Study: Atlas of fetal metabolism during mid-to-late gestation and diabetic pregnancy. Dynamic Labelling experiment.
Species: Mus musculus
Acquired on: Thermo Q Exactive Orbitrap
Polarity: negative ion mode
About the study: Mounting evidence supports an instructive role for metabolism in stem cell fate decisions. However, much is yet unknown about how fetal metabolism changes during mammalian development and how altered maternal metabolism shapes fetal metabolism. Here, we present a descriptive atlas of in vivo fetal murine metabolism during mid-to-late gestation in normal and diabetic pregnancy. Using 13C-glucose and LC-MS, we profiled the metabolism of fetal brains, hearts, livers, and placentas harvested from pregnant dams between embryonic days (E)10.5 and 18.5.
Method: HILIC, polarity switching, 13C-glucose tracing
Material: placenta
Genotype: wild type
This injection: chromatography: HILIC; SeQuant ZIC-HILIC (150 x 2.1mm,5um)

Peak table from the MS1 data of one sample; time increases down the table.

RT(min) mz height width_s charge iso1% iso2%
10.02 199.0600 9.8e3 17 - - -
10.08 224.9147 6.5e4 45 - - -
10.08 307.1502 4.7e4 24 - - -
10.08 288.0829 3.5e4 21 - - -
10.08 211.9955 3.5e4 14 - - -
10.08 304.0777 3.2e4 28 - - -
10.08 360.8680 2.9e4 41 - - -
10.08 307.9941 2.7e4 44 - - -
10.08 174.9532 2.3e4 31 - - -
10.08 167.9430 1.8e4 38 - - -
10.08 206.9488 1.8e4 31 - - -
10.08 132.8664 1.4e4 28 - - -
10.08 178.9169 1.4e4 17 - - -
10.08 219.9388 1.2e4 21 - - -
10.08 94.9822 1.1e4 21 - - -
10.14 281.0036 8.3e4 21 - - -
10.14 196.9277 5.6e4 48 - - -
10.14 136.9607 4.4e4 84 - - -
10.14 194.9388 3.3e4 34 - - -
10.14 215.0461 2.8e4 31 - - -
10.14 929.2965 2.6e4 31 - - -
10.14 236.9206 2.2e4 34 - - -
10.14 198.9354 2.1e4 31 - - -
10.14 256.8948 2.1e4 41 - - -
10.14 155.9455 1.7e4 28 - - -
10.14 240.8887 1.7e4 24 - - -
10.14 208.9457 1.5e4 14 - - -
10.14 184.9668 1.3e4 21 - - -
10.14 382.8496 1.1e4 14 - - -
10.20 236.0224 1.5e5 17 - - -
10.20 338.0653 1.3e5 21 - - -
10.20 313.0032 1.2e5 38 - - -
10.20 195.9046 1.2e5 48 - - -
10.20 232.9236 7.4e4 35 - - -
10.20 122.9661 7.1e4 41 - - -
10.20 220.9350 4.9e4 41 - - -
10.20 273.8823 4.8e4 35 - - -
10.20 188.9381 4.7e4 35 - - -
10.20 117.9272 4.7e4 35 - - -
10.20 228.9308 4.7e4 31 - - -
